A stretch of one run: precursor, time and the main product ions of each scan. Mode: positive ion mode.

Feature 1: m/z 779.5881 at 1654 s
strong (>30%): 184.0381 597.5690
medium (5-30%): 86.0841 146.9921 575.5681 721.5580

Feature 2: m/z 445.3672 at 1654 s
strong (>30%): 203.0741 203.9931 358.9960
medium (5-30%): 56.9670 72.9840 91.0130 139.1030 149.0090 166.9771 185.0700 186.1171 325.0040 341.0180 389.1950

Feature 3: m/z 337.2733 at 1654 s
strong (>30%): 54.9901 57.0530 67.0831 68.9601 81.0080 83.0640 95.1320 97.1241 109.0500 119.0780 123.1481 221.1420 249.2060 277.1461

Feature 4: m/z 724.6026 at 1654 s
strong (>30%): 184.1001 184.9850 186.0211 361.2491
medium (5-30%): 119.1271 146.9091 187.0780 203.1620 364.3080 600.5040 724.6100
weak (<5%): 121.0400 541.5641 578.4191

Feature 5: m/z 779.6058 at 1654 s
strong (>30%): 184.0600 389.2590 390.2820 596.5860 720.5930
medium (5-30%): 86.0031 119.1381 121.0920 146.9691 185.1770 293.2090 387.3730 391.4040 638.6790

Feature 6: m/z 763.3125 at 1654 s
strong (>30%): 102.0751 184.0701 185.0630 663.5601
medium (5-30%): 86.0281 186.0051 287.2160 387.3151 551.3450 607.3961 623.5380 705.4580
weak (<5%): 186.9821

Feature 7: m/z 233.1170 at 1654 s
strong (>30%): 57.0000 58.9650 177.0520
medium (5-30%): 68.9460 104.9820 107.0340 121.1020 135.0690 145.1020 173.0930 177.9580 187.1441 191.1331 215.1130

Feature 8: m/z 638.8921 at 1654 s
strong (>30%): 97.1100 183.0920 402.7941 430.8970 445.4510 501.0240 514.9440 529.6170 534.6821 540.7281 607.1280 620.8470 621.4790 622.8740

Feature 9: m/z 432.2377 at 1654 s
strong (>30%): 56.9660 69.0250 71.0750 82.9970 85.0051 97.1240 98.9680 119.0611 120.1500 135.0700 149.0040 151.0511 167.0160
medium (5-30%): 136.0611

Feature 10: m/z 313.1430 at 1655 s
strong (>30%): 54.8911 57.0420 71.0630 91.0260 92.0260 139.0901 149.0591 185.0900 203.0571 225.0890 226.1481
medium (5-30%): 55.9741 82.0700 97.0800

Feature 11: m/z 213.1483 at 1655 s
strong (>30%): 54.9400 56.9901 68.9710 99.0490 141.0180
medium (5-30%): 42.9261 83.0380 95.0480 96.9880 107.1470 109.0840 120.9210 156.9870 195.0631

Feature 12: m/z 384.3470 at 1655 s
strong (>30%): 328.1570
medium (5-30%): 56.9581 58.9950 289.0970 290.1220 327.0750 338.3340 357.0140
weak (<5%): 70.9390

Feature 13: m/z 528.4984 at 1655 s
strong (>30%): 104.1090 184.0011
medium (5-30%): 102.1240 511.4060

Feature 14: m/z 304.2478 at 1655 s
strong (>30%): 69.0530 111.0691 113.0490
medium (5-30%): 54.9611 99.0760 116.8561 143.0610 199.2101 304.2461
weak (<5%): 57.0331 81.0590 215.1180

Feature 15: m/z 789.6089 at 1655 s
strong (>30%): 184.0800 185.1030
medium (5-30%): 86.1011 186.0771

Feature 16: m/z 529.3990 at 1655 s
strong (>30%): 104.1070 184.1201
medium (5-30%): 86.0410 511.4730

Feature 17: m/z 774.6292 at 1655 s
strong (>30%): 184.0661 314.3200 315.3051
medium (5-30%): 146.9960 185.0540 592.6030
weak (<5%): 570.5961 651.5710 716.5630

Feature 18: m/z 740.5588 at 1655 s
strong (>30%): 184.1131
medium (5-30%): 86.0780 146.9431 185.1310 186.0780 313.2650 363.3420 557.5250 599.5350 681.5460
weak (<5%): 279.1920

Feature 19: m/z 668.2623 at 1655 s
strong (>30%): 223.1220 299.0530 355.1460 369.1780 371.1510
medium (5-30%): 73.0610 149.0150 167.0480 224.9951 281.1210 284.9030 358.9860 359.3911 429.1541

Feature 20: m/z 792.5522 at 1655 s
strong (>30%): 184.0311 314.3630 315.3141 775.3660
medium (5-30%): 86.0380 146.9660 651.5811 733.6220

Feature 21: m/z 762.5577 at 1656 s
strong (>30%): 184.0390
medium (5-30%): 185.0020 186.0660

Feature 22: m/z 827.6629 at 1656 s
strong (>30%): 184.1010 645.5200
medium (5-30%): 86.0901 146.9930 185.0050 385.3930 444.3251 769.5991

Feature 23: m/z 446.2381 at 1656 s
strong (>30%): 98.9980 358.9140 359.9810
medium (5-30%): 73.0721 74.0370 91.0260 148.9400 166.9610 168.0240 203.1190 204.1410 205.0871 225.0930 342.1601

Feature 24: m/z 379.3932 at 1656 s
strong (>30%): 57.0380 68.9780 81.0460 83.0310 85.0400 95.0920 97.1200 109.0320 123.0301 154.9631 231.9080 232.2330 250.0280
medium (5-30%): 111.0100

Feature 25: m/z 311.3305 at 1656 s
strong (>30%): 221.0470 224.9910 239.0940
medium (5-30%): 56.9210 69.0120 73.0340 81.1171 83.0350 91.1090 95.0991 97.0410 238.2850 293.2620
weak (<5%): 109.0940

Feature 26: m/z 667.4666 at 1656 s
strong (>30%): 554.2651 555.3820 611.5070
medium (5-30%): 293.2550 339.2201 385.3200 498.3260 499.2701 543.6630 553.3190 610.4100 611.1201

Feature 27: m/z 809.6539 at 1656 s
strong (>30%): 184.0511
medium (5-30%): 86.0940 146.9651 185.0040 604.6450 626.6210 750.6091

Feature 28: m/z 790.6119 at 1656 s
strong (>30%): 184.0650 185.0360
medium (5-30%): 86.0810 186.0461 187.0551 607.5100 731.5330

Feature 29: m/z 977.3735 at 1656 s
strong (>30%): 87.0340
medium (5-30%): 86.1081 187.0510 366.9541 383.2300 476.4010 617.9600 631.9890 651.4861 709.6450 742.3741 768.7150 815.3790 892.2180

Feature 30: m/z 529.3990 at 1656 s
strong (>30%): 104.0421 184.0231 185.0780
medium (5-30%): 105.0250 203.1711 369.2700 512.4520
weak (<5%): 97.0251

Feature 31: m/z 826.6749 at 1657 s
strong (>30%): 184.0170
medium (5-30%): 86.1100 185.0611 186.0350 264.2520 826.6721
weak (<5%): 198.1470 685.5320

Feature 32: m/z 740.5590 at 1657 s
strong (>30%): 184.0921 600.4870 682.5790
medium (5-30%): 86.0460 125.1090 146.8700 184.9770 186.0740 313.3870 363.1290 364.3240 537.2820 558.5831 618.9410

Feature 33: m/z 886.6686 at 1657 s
strong (>30%): 104.1230 183.9760
medium (5-30%): 86.0921 267.8890 283.8521 868.7311
weak (<5%): 258.0780 340.0850 603.5120

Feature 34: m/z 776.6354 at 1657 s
strong (>30%): 184.1091 315.3760 316.3401 385.2940
medium (5-30%): 95.0831 146.9840 185.0201 186.1331 314.3300 392.3380 571.5620 593.6070 652.5630 717.6110

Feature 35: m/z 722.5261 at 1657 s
strong (>30%): 184.0950 185.0090
medium (5-30%): 186.0320

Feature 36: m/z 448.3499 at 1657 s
strong (>30%): 70.9711 73.0440 85.0180 99.0221 148.9750 149.9841 361.9190 362.3160
medium (5-30%): 57.0130 57.9220 168.9630 199.1200 360.1260 361.0221

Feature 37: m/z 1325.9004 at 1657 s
strong (>30%): 496.5011 551.3060 552.5830 607.4230 608.2860 664.4900
medium (5-30%): 551.8460 552.1600 609.1360 617.3070 663.5110 699.6000 709.5920 1174.8730

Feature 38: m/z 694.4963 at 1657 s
strong (>30%): 496.2371 552.3441 571.5460 608.3410 608.6480 664.4430
medium (5-30%): 146.9811 170.1431 184.0770 495.2421 527.1210 551.4540 622.4351 677.8180

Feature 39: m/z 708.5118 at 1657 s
strong (>30%): 184.0620 551.3070 607.4550 663.5050
medium (5-30%): 146.9520 184.9980 186.0790 495.3531 551.6930 584.3940 584.7451 607.0760 663.1310 663.9500

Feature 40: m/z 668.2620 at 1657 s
strong (>30%): 90.9191 148.9490 223.1410 225.0561 298.9590 300.1600 341.3481 355.1140 355.9290 359.0210 613.5801
medium (5-30%): 168.0810 354.7310 370.1040

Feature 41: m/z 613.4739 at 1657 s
strong (>30%): 501.3780 557.3790
medium (5-30%): 85.0900 445.2770
weak (<5%): 71.0090 83.0851 356.0440

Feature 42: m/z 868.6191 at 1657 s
strong (>30%): 147.0121 306.0110 685.5801 809.5961
medium (5-30%): 81.1161 86.0320 93.0240 104.0860 109.1010 184.0560 506.3850 663.6520 724.5220
weak (<5%): 600.5630

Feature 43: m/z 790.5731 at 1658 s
strong (>30%): 184.0780
medium (5-30%): 185.0441 186.0511 187.0851 731.5430
weak (<5%): 649.5170

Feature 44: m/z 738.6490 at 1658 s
strong (>30%): 184.1111
medium (5-30%): 86.1100 146.9710 185.0910 186.1140 313.3200 363.2910 378.3280 599.5530 681.5110

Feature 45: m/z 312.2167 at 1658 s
strong (>30%): 56.9880 165.0160 222.0860 239.0740 239.8880 249.2290
medium (5-30%): 91.1180 109.1050 123.1370 149.0670 221.0040 224.9941 226.0140 267.1240

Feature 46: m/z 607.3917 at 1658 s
strong (>30%): 496.3290 552.3610
medium (5-30%): 311.2330 313.3420 439.2600 440.2520 495.3050 551.3670 573.5130
weak (<5%): 339.3491

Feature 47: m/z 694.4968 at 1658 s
strong (>30%): 495.2401 551.1440 551.4990 607.4750 663.4750
medium (5-30%): 184.0000 239.1990 439.1450 552.8580 570.4530 570.8470 608.0180 621.6091
weak (<5%): 621.2370

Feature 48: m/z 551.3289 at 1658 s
strong (>30%): 439.2461 495.3610
medium (5-30%): 383.1700
weak (<5%): 239.1960

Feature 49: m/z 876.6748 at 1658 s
strong (>30%): 184.0291
medium (5-30%): 86.0140 185.0670 625.5000 749.5960
weak (<5%): 186.0030 693.6221

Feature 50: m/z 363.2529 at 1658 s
strong (>30%): 56.9641 149.0141 150.0970 251.0131 251.9620
medium (5-30%): 58.0731 70.9241 80.8951 89.1100 105.0790 123.1490 151.0300 266.0530 307.8940

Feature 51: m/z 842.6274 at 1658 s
strong (>30%): 184.0250 783.6030
medium (5-30%): 86.0530 146.9400 185.1360 186.0890 305.8880 659.5850
weak (<5%): 104.1010

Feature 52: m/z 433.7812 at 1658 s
strong (>30%): 99.0040 334.6850
medium (5-30%): 74.9101 81.0760 102.0400 123.0850 183.9340 202.0141 210.8970 212.9560 234.2231 284.2920 301.9911 364.8291

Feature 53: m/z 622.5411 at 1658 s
strong (>30%): 325.2630 326.3200 337.2470 338.2570 588.5621
medium (5-30%): 66.9601 81.0070 83.0720 95.0411 135.0891 339.2750 341.3541 589.0041 605.6000

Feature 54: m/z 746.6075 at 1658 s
strong (>30%): 183.9380
medium (5-30%): 88.0311 104.8960 126.1190 508.3921

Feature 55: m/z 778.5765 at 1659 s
strong (>30%): 184.0451 389.3160 390.3880
medium (5-30%): 80.9871 90.9960 95.0480 121.1171 146.9881 292.3170 389.9110 391.3740 596.6150 638.5770 720.5320

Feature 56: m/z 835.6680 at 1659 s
strong (>30%): 184.1190
medium (5-30%): 86.1101 146.9581 185.0661 652.5651 776.5590
weak (<5%): 630.6220

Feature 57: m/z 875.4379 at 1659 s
strong (>30%): 184.0681
medium (5-30%): 86.0400 102.1090 185.1470 306.1780 593.3590 692.5230
weak (<5%): 85.1110

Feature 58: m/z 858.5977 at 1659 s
strong (>30%): 184.0981 675.5740 799.5980
medium (5-30%): 86.0790 146.9050 653.6570 858.5980
weak (<5%): 95.1250

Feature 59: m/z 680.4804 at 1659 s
strong (>30%): 497.1520 553.4031 609.4180 665.4570
medium (5-30%): 264.2410 495.2700 496.0800 496.4601 497.5081 552.1880 552.5911 608.3790 609.8961 664.6660

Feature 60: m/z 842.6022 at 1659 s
strong (>30%): 184.0910 659.6010 783.6590
medium (5-30%): 146.9850 186.0050 305.9330 306.2870
weak (<5%): 185.1600 637.5710

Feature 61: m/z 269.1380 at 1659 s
strong (>30%): 57.0290 71.0840 99.0560 100.0900
medium (5-30%): 69.0060 83.0290 85.0520 102.9601 135.0561 140.9391 158.1400 171.0451 173.9391 227.9550

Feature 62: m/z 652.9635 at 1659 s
strong (>30%): 386.7160 512.9590 527.8380 554.9740
medium (5-30%): 384.6551 401.4601 401.8220 403.0001 428.8330 470.8690 485.1560 485.7401 486.1241 587.0441

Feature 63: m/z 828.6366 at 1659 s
strong (>30%): 184.0090 385.2770 645.5500
medium (5-30%): 86.0940 146.9740 185.0190 444.3090 769.5731
weak (<5%): 81.0410 346.3951

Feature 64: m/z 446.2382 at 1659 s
strong (>30%): 148.9790 360.9910
medium (5-30%): 56.9960 70.9931 73.0180 91.0350 99.0250 150.9980 166.9691 223.1360 225.0280 343.0160 359.1281 360.0021

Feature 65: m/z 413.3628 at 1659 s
strong (>30%): 56.9660 71.0040 101.0520 110.9401 129.0591 147.0110 301.1300
medium (5-30%): 85.1130 123.1230 135.0761 171.1130 203.1770 357.3830 357.9680

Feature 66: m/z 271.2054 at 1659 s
strong (>30%): 54.9491 56.9831 67.0080 69.0050 71.0500 97.0920 109.0430 122.9860 130.0991 142.1230 158.9801 211.0791 229.0710 253.1861

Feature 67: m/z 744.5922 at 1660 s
strong (>30%): 184.0990
medium (5-30%): 185.0260 604.6350

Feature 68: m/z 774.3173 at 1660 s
strong (>30%): 184.0710 315.3340 316.2881 385.2650
medium (5-30%): 86.0741 146.9480 185.0611 185.9890 314.3370 392.3430 510.9120 571.5740 593.5491 717.5480

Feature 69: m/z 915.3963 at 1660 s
strong (>30%): 141.9850
medium (5-30%): 88.0070 184.1000 185.0051 286.8170 504.5731 507.1241 528.2460 590.3250 791.1590
weak (<5%): 307.2460 419.9530 478.4980

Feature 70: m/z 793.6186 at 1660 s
strong (>30%): 184.1221 610.6170 734.6110
medium (5-30%): 146.9771 185.0851 315.3490 316.3520 652.6010 776.2941

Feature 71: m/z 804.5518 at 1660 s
strong (>30%): 184.0790 622.5151 746.6021
medium (5-30%): 86.0820 146.9211 185.1111 495.3210 496.2940 551.2350 552.3500 600.5710 608.4360 621.5240 664.5260

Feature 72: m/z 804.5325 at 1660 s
strong (>30%): 184.0090 621.5870 745.5391
medium (5-30%): 146.9751 185.0320 313.2910 495.2950 551.3571 599.5110 607.4661 663.5460

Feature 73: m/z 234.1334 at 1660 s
strong (>30%): 44.9750 111.0500 154.9960 173.0500 217.0740
medium (5-30%): 42.9411 54.9251 71.0670 89.0441 101.0860 128.9820 178.1260 191.9980 199.0570

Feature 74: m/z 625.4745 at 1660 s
strong (>30%): 239.0570 513.3680 569.4990
medium (5-30%): 149.0070 221.1680 222.0251 225.0160 239.9610 295.1451 296.0630 299.0550 339.2570 370.0970 457.2910

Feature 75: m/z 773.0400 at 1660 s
strong (>30%): 315.3840
medium (5-30%): 184.0681

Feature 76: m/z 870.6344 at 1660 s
strong (>30%): 183.9980 687.6531 811.5751 870.6470
medium (5-30%): 81.1101 82.9740 97.0470 147.0350 308.0831 522.7811 534.9221 665.6130 688.1700 811.9651

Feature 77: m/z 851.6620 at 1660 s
strong (>30%): 184.0421
medium (5-30%): 86.0731 184.9431 186.0270 668.6061 792.6630
weak (<5%): 125.0571

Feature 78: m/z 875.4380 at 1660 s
strong (>30%): 184.1220
medium (5-30%): 86.0901 102.0970 184.9401 306.0910 313.3371 603.6851 625.2930 625.6450 808.6380
weak (<5%): 186.1660 305.7530 530.3410 578.4890

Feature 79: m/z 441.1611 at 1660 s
strong (>30%): 99.1031 385.1350
medium (5-30%): 56.9380 159.0970 181.0240 265.1740 327.8870 329.1190 351.9720 352.3360 381.2780 384.1820
weak (<5%): 83.0010 153.0630

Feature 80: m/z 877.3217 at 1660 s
strong (>30%): 184.1110 300.1880 301.2231
medium (5-30%): 104.1260 268.0871 321.2921 503.1601 564.0700 575.9250 597.5210 709.4070 818.7380 822.2380 861.3550

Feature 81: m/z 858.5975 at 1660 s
strong (>30%): 300.3070
medium (5-30%): 147.0240 184.0251 677.6020 801.5690
weak (<5%): 87.0291

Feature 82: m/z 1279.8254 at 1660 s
strong (>30%): 262.2780 280.0620 628.6120 629.6020
medium (5-30%): 183.9700 261.8750 263.2580 424.0831 519.6260 601.4090 617.5810 647.4401 647.9220 814.7940

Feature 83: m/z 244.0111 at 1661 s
strong (>30%): 54.9470 83.0510
medium (5-30%): 72.9721 84.9980 159.9070 188.0390 216.0150 226.1420
weak (<5%): 56.9650 169.9830

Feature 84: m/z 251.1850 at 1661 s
strong (>30%): 56.9851 58.9761 60.0320 149.0290 195.9570 234.1590 235.2650
medium (5-30%): 95.1181 99.0121 121.0430 135.0451 150.0560 190.9100 224.1150

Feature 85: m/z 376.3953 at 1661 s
strong (>30%): 68.9570 81.0170 95.0820 96.9510 99.0410 109.0590 135.1460 147.0860 149.0540 161.1250 189.0061 203.1570 294.2870 341.1970

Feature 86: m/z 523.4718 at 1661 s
strong (>30%): 104.0790 183.9821
medium (5-30%): 506.4130
weak (<5%): 341.3061

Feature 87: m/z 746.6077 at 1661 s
strong (>30%): 184.1310 184.9780
medium (5-30%): 185.9960

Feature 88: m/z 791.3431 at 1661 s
strong (>30%): 184.0880 314.3200 315.3451 775.3981
medium (5-30%): 733.6310
weak (<5%): 651.6201

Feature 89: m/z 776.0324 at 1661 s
strong (>30%): 184.0251 315.3370 316.3320
medium (5-30%): 185.0961 314.3320 510.8980

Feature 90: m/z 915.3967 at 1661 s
strong (>30%): 142.1150 528.4401 613.2810
medium (5-30%): 84.9690 85.9750 147.0960 303.8831 473.4761 597.3500 613.6470 648.6100 724.5110 780.4780 870.1590

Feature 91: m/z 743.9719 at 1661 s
strong (>30%): 184.0441
medium (5-30%): 85.9540 185.0381 427.8130 469.8720 511.8620 539.0280 603.6271 620.8770 684.4160 684.7830
weak (<5%): 454.8840 538.4310

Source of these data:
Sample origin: Homo sapiens
MS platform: Orbitrap Eclipse
Method: MS/MS in quadrupole linear ion trap
Material: plasma (NIST SRM 1950 reference material)
Study: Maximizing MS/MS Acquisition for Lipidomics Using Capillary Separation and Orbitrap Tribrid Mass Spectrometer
